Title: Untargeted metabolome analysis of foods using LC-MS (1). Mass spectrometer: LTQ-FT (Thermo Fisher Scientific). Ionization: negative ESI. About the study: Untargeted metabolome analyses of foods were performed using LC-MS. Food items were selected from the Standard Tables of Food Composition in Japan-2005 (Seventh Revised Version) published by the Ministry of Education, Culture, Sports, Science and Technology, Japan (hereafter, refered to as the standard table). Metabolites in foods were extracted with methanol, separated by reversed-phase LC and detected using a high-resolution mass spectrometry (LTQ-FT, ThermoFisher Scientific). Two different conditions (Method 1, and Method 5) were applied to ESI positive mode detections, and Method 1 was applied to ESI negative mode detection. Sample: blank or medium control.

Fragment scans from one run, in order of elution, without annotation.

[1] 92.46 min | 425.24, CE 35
m/e = 209.22, 210.95, 253.22, 255.22, 281.28, 286.95, 297.26, 301.08, 335.16, 339.35, 341.09, 343.15, 345.39, 347.51, 353.33, 365.24, 367.56, 369.88, 379.07, 381.09, 383.24, 389.36, 394.29, 395.21, 405.27, 407.07, 407.95, 416.65
Height = 7, 4, 9, 7, 20, 7, 4, 8, 8, 4, 6, 5, 4, 6, 6, 14, 5, 7, 6, 11, 14, 18, 6, 4, 11, 100, 11, 12

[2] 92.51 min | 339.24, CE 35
m/e = 169.97, 183.01, 183.95, 197.06, 198.16, 224.98, 245.26, 253.24, 267.29, 271.33, 275.47, 293.12, 295.18, 311.41, 321.24, 322.07, 323.36, 325.14, 339.45
Height = 2, 66, 6, 4, 3, 2, 2, 3, 2, 16, 2, 3, 6, 3, 100, 7, 22, 4, 8

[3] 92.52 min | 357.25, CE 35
m/e = 172.96, 186.97, 199.07, 200.98, 215.08, 229.23, 269.30, 271.18, 273.25, 285.24, 297.36, 299.26, 301.45, 312.66, 313.31, 315.44, 323.27, 339.28, 341.24
Height = 2, 2, 2, 6, 5, 3, 2, 3, 3, 9, 3, 5, 3, 3, 4, 2, 3, 100, 29

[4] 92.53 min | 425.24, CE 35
m/e = 154.96, 232.87, 236.94, 277.52, 295.66, 313.32, 325.41, 331.55, 335.24, 336.70, 339.44, 345.61, 349.14, 353.33, 357.38, 363.53, 367.47, 369.29, 379.17, 380.29, 381.38, 382.29, 389.29, 390.14, 396.87, 406.85, 407.54, 409.29
Height = 6, 5, 5, 11, 11, 16, 8, 6, 5, 13, 10, 9, 9, 14, 26, 4, 6, 12, 19, 31, 29, 5, 13, 7, 6, 77, 100, 8

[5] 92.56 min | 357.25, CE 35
m/e = 157.04, 201.04, 215.14, 229.15, 241.30, 243.24, 257.08, 259.29, 263.55, 271.36, 283.17, 285.23, 299.27, 311.04, 313.31, 315.35, 321.31, 323.17, 339.30, 341.38
Height = 2, 4, 3, 6, 2, 3, 2, 4, 3, 6, 2, 7, 5, 2, 4, 2, 2, 9, 100, 21

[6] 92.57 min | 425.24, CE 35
m/e = 154.96, 171.10, 209.27, 212.78, 227.14, 245.05, 287.12, 291.42, 295.14, 337.39, 341.20, 345.81, 353.93, 357.15, 363.37, 367.45, 379.40, 380.58, 381.46, 382.28, 383.44, 386.77, 389.06, 406.73, 407.52, 409.22, 410.15, 418.97
Height = 5, 5, 4, 11, 5, 4, 4, 4, 5, 4, 5, 12, 5, 16, 15, 15, 10, 5, 16, 12, 13, 8, 5, 30, 100, 8, 11, 4

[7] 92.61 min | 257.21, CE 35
m/e = 92.76, 96.85, 118.85, 137.20, 139.21, 161.19, 171.24, 193.08, 195.02, 197.12, 211.13, 213.13, 220.87, 223.18, 227.34, 229.16, 230.11, 239.19, 240.03, 241.16, 241.77, 257.43
Height = 3, 6, 2, 3, 3, 5, 5, 4, 34, 24, 46, 21, 22, 14, 2, 20, 2, 100, 15, 27, 2, 3

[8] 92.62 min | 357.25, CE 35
m/e = 171.13, 201.28, 215.23, 229.30, 243.22, 257.30, 263.03, 271.40, 285.32, 295.06, 297.37, 299.28, 311.32, 313.19, 315.31, 321.42, 323.42, 325.38, 339.25, 341.32
Height = 2, 2, 2, 7, 4, 4, 3, 3, 6, 3, 5, 7, 3, 10, 5, 3, 6, 3, 100, 21

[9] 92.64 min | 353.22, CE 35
m/e = 183.83, 210.97, 241.00, 257.34, 259.23, 277.36, 284.93, 289.60, 293.41, 295.27, 307.00, 309.20, 311.43, 325.32, 335.27, 336.15, 337.34
Height = 2, 3, 4, 3, 9, 2, 4, 3, 6, 2, 5, 11, 4, 3, 100, 6, 23

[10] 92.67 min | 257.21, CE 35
m/e = 74.91, 119.05, 144.89, 154.89, 169.51, 176.86, 185.06, 195.13, 197.14, 211.26, 213.29, 221.08, 227.42, 229.31, 239.09, 239.81, 241.26, 242.33, 243.00
Height = 3, 4, 3, 4, 3, 3, 7, 20, 19, 15, 29, 4, 3, 15, 100, 8, 11, 3, 3

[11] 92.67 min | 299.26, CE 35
m/e = 86.95, 113.00, 158.00, 163.07, 171.29, 186.26, 190.81, 192.76, 199.19, 211.00, 215.19, 226.00, 237.32, 240.11, 253.26, 254.24, 255.33, 257.65, 263.07, 263.91, 267.13, 268.42, 280.27, 281.17, 281.95, 283.01, 283.95
Height = 3, 13, 3, 5, 2, 3, 6, 7, 9, 8, 3, 6, 6, 2, 54, 3, 31, 7, 11, 18, 4, 4, 8, 100, 2, 58, 6

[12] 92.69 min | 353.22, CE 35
m/e = 182.99, 239.18, 259.25, 269.36, 277.31, 291.04, 307.10, 309.23, 317.11, 335.32, 336.49, 337.38, 353.23
Height = 3, 3, 14, 2, 5, 6, 3, 13, 5, 100, 5, 23, 2

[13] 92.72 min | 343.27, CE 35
m/e = 132.94, 279.27, 283.15, 293.32, 299.14, 311.04, 325.41, 327.32, 343.46
Height = 4, 3, 2, 2, 5, 3, 100, 10, 3

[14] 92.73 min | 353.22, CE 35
m/e = 182.85, 183.98, 229.22, 259.36, 277.22, 285.12, 293.23, 295.10, 309.31, 325.33, 335.24, 336.28, 337.36
Height = 3, 2, 2, 9, 5, 2, 3, 3, 8, 3, 100, 5, 13

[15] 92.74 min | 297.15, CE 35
m/e = 167.09, 170.09, 183.09, 184.01, 185.16, 197.26, 198.02, 199.18, 209.02, 211.06, 213.29, 225.21, 226.02, 229.26, 233.47, 234.17, 235.04, 238.26, 252.34, 253.36, 255.48, 261.83, 267.95, 278.40, 279.24, 279.87, 281.28, 297.41
Height = 3, 2, 74, 26, 4, 10, 13, 4, 2, 3, 3, 10, 2, 4, 3, 4, 4, 5, 9, 100, 2, 10, 3, 4, 93, 5, 4, 6

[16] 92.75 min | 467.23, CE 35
m/e = 212.94, 403.47, 422.77, 423.38, 449.30, 450.33, 451.47
Height = 2, 3, 4, 3, 100, 29, 3

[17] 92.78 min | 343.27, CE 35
m/e = 297.28, 299.18, 311.48, 325.38, 327.30
Height = 3, 6, 15, 100, 4

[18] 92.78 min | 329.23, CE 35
m/e = 94.88, 223.05, 249.36, 255.04, 267.31, 269.25, 271.32, 283.18, 285.20, 285.82, 293.41, 297.20, 310.59, 311.40, 313.23, 320.38, 329.54
Height = 2, 4, 23, 2, 20, 3, 5, 3, 4, 3, 9, 3, 4, 100, 9, 3, 4

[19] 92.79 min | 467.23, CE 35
m/e = 405.38, 421.28, 431.19, 448.26, 449.33, 450.38, 451.43
Height = 2, 4, 4, 4, 100, 34, 4

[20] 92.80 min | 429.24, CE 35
m/e = 153.06, 203.85, 261.35, 280.50, 285.04, 327.08, 329.14, 335.65, 339.39, 341.45, 345.62, 349.62, 353.44, 354.27, 357.48, 362.97, 365.33, 367.08, 369.54, 371.28, 373.44, 384.97, 385.77, 393.13, 397.50, 411.42, 412.87, 413.62
Height = 3, 6, 6, 5, 6, 14, 5, 10, 35, 14, 6, 8, 14, 3, 8, 8, 3, 5, 4, 15, 3, 18, 12, 16, 7, 100, 11, 3

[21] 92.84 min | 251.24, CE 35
m/e = 116.87, 127.08, 169.04, 183.34, 195.30, 205.11, 207.24, 209.35, 214.88, 219.05, 222.34, 223.22, 233.15, 235.97, 251.12
Height = 2, 4, 3, 8, 9, 8, 17, 100, 17, 3, 10, 13, 26, 10, 20

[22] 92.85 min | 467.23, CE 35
m/e = 431.37, 449.30, 450.40, 452.45
Height = 3, 100, 33, 2

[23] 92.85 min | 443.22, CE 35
m/e = 169.25, 179.16, 183.26, 201.11, 256.82, 319.18, 327.25, 331.22, 343.06, 353.28, 355.34, 373.26, 381.65, 383.41, 386.28, 387.47, 388.76, 389.46, 397.32, 398.21, 399.28, 399.88, 407.31, 415.78, 424.34, 425.37, 436.97, 441.16
Height = 7, 5, 6, 5, 9, 7, 14, 7, 10, 15, 10, 5, 18, 7, 6, 100, 19, 30, 10, 9, 58, 9, 29, 19, 34, 30, 9, 14

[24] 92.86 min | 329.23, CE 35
m/e = 197.19, 224.88, 249.23, 267.16, 285.34, 293.33, 311.36, 313.32
Height = 3, 2, 13, 11, 5, 8, 100, 5

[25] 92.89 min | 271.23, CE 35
m/e = 144.05, 225.25, 226.53, 227.19, 235.32, 241.02, 251.24, 253.27, 254.99
Height = 3, 43, 2, 13, 18, 3, 2, 100, 5

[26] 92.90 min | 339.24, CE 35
m/e = 169.92, 183.07, 183.99, 197.13, 225.12, 239.12, 271.12, 275.39, 276.49, 277.41, 282.11, 293.48, 295.18, 311.37, 321.29, 322.05, 323.34, 339.35
Height = 3, 55, 10, 9, 4, 3, 13, 2, 4, 3, 2, 2, 11, 4, 100, 2, 21, 7

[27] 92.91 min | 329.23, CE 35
m/e = 235.33, 249.35, 267.34, 283.48, 285.10, 293.34, 295.51, 311.27, 313.13
Height = 3, 22, 6, 3, 12, 10, 4, 100, 15

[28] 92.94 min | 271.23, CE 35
m/e = 209.16, 211.03, 225.22, 227.06, 235.23, 241.23, 251.40, 253.30
Height = 3, 4, 43, 13, 20, 2, 6, 100

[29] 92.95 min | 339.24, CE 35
m/e = 170.02, 182.98, 184.00, 196.89, 198.05, 267.19, 271.26, 275.39, 281.07, 283.06, 292.95, 295.22, 311.42, 321.25, 322.21, 323.28, 339.36
Height = 7, 72, 5, 4, 3, 4, 14, 4, 2, 2, 2, 7, 8, 100, 4, 16, 7

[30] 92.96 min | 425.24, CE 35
m/e = 135.02, 144.98, 174.96, 251.18, 277.27, 283.11, 318.96, 327.32, 335.38, 339.31, 353.45, 357.17, 361.53, 363.33, 365.17, 367.95, 371.25, 379.27, 380.61, 381.37, 382.40, 387.30, 389.24, 393.36, 395.37, 407.32, 408.24, 409.58
Height = 12, 15, 8, 5, 8, 7, 12, 5, 6, 12, 9, 7, 15, 29, 11, 5, 6, 18, 6, 51, 5, 7, 7, 6, 14, 100, 38, 11

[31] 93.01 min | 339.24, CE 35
m/e = 170.04, 183.02, 184.03, 197.13, 197.96, 211.01, 225.27, 238.92, 245.45, 271.28, 275.33, 277.04, 285.28, 295.25, 296.20, 311.34, 321.24, 322.00, 323.35, 339.26
Height = 7, 52, 5, 4, 3, 3, 3, 3, 2, 19, 6, 4, 3, 9, 3, 7, 100, 5, 23, 5

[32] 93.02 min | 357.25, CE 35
m/e = 199.34, 200.98, 229.19, 243.25, 255.18, 257.23, 263.25, 271.32, 285.39, 297.32, 299.21, 301.44, 312.91, 315.24, 321.27, 323.22, 339.24, 341.27
Height = 2, 2, 7, 8, 2, 5, 2, 3, 5, 5, 4, 2, 7, 5, 4, 6, 100, 24

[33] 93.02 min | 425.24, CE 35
m/e = 145.11, 155.12, 171.26, 173.00, 185.15, 219.20, 243.18, 264.73, 292.71, 301.09, 309.33, 321.73, 323.17, 339.24, 351.27, 353.34, 356.18, 356.88, 362.23, 363.50, 365.45, 379.27, 381.14, 383.32, 394.97, 397.35, 407.25, 408.15
Height = 8, 8, 8, 8, 9, 5, 7, 12, 10, 5, 16, 6, 12, 7, 7, 11, 11, 5, 10, 18, 12, 30, 32, 11, 9, 13, 100, 18

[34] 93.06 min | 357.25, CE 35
m/e = 171.13, 184.97, 187.02, 201.12, 215.29, 227.24, 229.11, 241.35, 245.35, 257.06, 263.25, 271.29, 273.22, 285.31, 297.23, 299.39, 311.11, 312.69, 313.35, 315.26, 321.49, 323.40, 339.36, 341.35
Height = 5, 2, 3, 4, 3, 4, 3, 3, 2, 2, 3, 3, 3, 7, 10, 7, 4, 2, 2, 4, 3, 9, 100, 16

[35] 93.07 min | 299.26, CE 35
m/e = 129.91, 171.08, 179.26, 184.98, 185.63, 200.23, 211.16, 228.91, 236.94, 239.00, 253.14, 254.32, 255.35, 262.11, 263.50, 266.61, 271.31, 281.13, 283.07, 284.31
Height = 5, 8, 13, 3, 5, 4, 9, 3, 8, 13, 11, 4, 36, 3, 2, 2, 6, 100, 36, 3

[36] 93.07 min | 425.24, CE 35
m/e = 154.88, 229.40, 230.93, 295.25, 309.36, 311.39, 321.43, 323.35, 327.53, 341.00, 343.39, 349.37, 355.27, 361.36, 363.72, 365.41, 367.76, 379.07, 379.90, 381.29, 382.38, 383.32, 387.32, 389.38, 398.37, 405.25, 407.20, 408.08
Height = 3, 5, 7, 5, 4, 6, 5, 17, 25, 4, 8, 5, 5, 4, 7, 13, 11, 4, 4, 29, 7, 9, 7, 8, 4, 4, 100, 6

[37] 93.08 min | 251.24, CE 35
m/e = 182.97, 195.13, 207.30, 209.24, 215.12, 223.16, 230.89, 233.14, 251.16
Height = 2, 10, 24, 100, 3, 6, 3, 10, 15

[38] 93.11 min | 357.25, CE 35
m/e = 173.01, 201.20, 213.12, 229.20, 257.26, 263.32, 271.28, 273.13, 283.24, 285.23, 297.36, 299.43, 315.41, 321.40, 323.24, 338.78, 339.41, 341.35
Height = 2, 4, 3, 3, 3, 2, 4, 3, 2, 6, 3, 5, 3, 2, 6, 5, 100, 26

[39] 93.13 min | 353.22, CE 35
m/e = 183.03, 259.38, 285.38, 309.25, 317.08, 325.38, 335.33, 336.59, 337.30
Height = 2, 13, 4, 13, 4, 2, 100, 11, 16

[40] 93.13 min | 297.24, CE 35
m/e = 153.33, 170.14, 183.05, 183.99, 185.09, 197.10, 198.15, 211.36, 225.22, 229.20, 233.19, 237.39, 251.11, 253.26, 254.16, 255.37, 261.80, 265.05, 279.25, 280.24, 297.46
Height = 2, 5, 64, 15, 2, 5, 3, 6, 9, 3, 10, 4, 3, 100, 3, 5, 11, 3, 57, 4, 6

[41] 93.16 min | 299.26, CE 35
m/e = 109.15, 159.21, 171.10, 177.10, 185.06, 196.31, 197.28, 205.30, 208.99, 222.84, 225.25, 227.23, 237.31, 238.07, 239.24, 253.30, 254.49, 255.51, 257.89, 261.89, 263.37, 267.12, 270.71, 280.58, 281.22, 282.90, 284.20, 285.21
Height = 2, 4, 4, 3, 10, 3, 4, 11, 10, 3, 15, 5, 22, 4, 3, 100, 25, 38, 4, 8, 12, 10, 3, 6, 99, 47, 4, 5

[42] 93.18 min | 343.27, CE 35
m/e = 229.07, 230.91, 281.48, 283.23, 299.05, 307.22, 311.09, 325.30, 327.37
Height = 4, 2, 2, 4, 8, 4, 4, 100, 7

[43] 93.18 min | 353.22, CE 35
m/e = 241.29, 259.39, 265.25, 277.38, 285.06, 309.19, 311.31, 325.31, 335.24, 337.32
Height = 3, 7, 3, 2, 3, 8, 2, 8, 100, 26

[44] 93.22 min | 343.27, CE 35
m/e = 299.29, 311.32, 323.33, 325.31, 326.06, 327.33
Height = 4, 7, 5, 100, 3, 8

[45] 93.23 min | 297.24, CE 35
m/e = 118.97, 183.05, 183.99, 197.15, 198.22, 202.92, 209.24, 211.18, 212.02, 225.09, 225.69, 228.29, 229.25, 230.72, 234.23, 237.34, 252.27, 253.32, 254.35, 255.19, 261.13, 261.96, 269.06, 279.21, 281.14, 282.88, 297.23
Height = 2, 75, 20, 14, 2, 2, 4, 4, 3, 13, 5, 2, 3, 2, 3, 2, 4, 100, 7, 4, 4, 8, 5, 96, 4, 2, 8

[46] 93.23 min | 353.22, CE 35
m/e = 243.07, 259.31, 277.28, 284.92, 291.43, 309.28, 317.14, 335.27, 336.30, 337.35
Height = 2, 5, 2, 6, 4, 10, 6, 100, 5, 27

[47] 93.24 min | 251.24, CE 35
m/e = 82.97, 97.12, 160.62, 181.13, 185.25, 195.46, 197.46, 207.05, 208.11, 209.25, 214.97, 215.81, 223.15, 233.30, 235.36, 251.23
Height = 4, 2, 3, 2, 4, 6, 2, 10, 5, 100, 6, 2, 6, 26, 4, 9

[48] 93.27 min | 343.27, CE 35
m/e = 215.11, 255.35, 281.52, 299.12, 311.40, 325.31, 326.08, 327.22, 328.06
Height = 3, 3, 2, 5, 7, 100, 5, 4, 2

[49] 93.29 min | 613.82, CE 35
m/e = 196.80, 210.77, 258.08, 345.29, 367.33, 383.61, 386.43, 401.24, 429.81, 455.22, 457.25, 485.75, 492.81, 523.36, 539.33, 548.63, 553.52, 557.64, 564.66, 567.66, 570.86, 575.93, 577.01, 578.11, 583.96, 595.25, 596.20, 597.33
Height = 11, 9, 16, 16, 16, 19, 10, 11, 18, 8, 20, 16, 11, 9, 28, 11, 39, 16, 16, 88, 9, 20, 8, 26, 9, 100, 15, 27

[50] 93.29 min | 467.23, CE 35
m/e = 409.35, 421.27, 422.77, 423.50, 449.26, 450.31, 451.38
Height = 3, 4, 5, 2, 100, 28, 5

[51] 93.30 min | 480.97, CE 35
m/e = 169.05, 209.00, 212.97, 218.89, 225.41, 230.92, 273.30, 280.74, 281.51, 312.29, 330.90, 349.39, 389.19, 393.14, 413.37, 420.22, 421.92, 434.59, 435.29, 436.26, 437.31, 448.38, 449.66, 450.53, 462.42, 463.21, 464.23, 465.44
Height = 17, 7, 6, 18, 4, 11, 12, 21, 8, 13, 35, 9, 8, 4, 6, 6, 12, 45, 9, 11, 7, 4, 9, 16, 47, 100, 4, 7
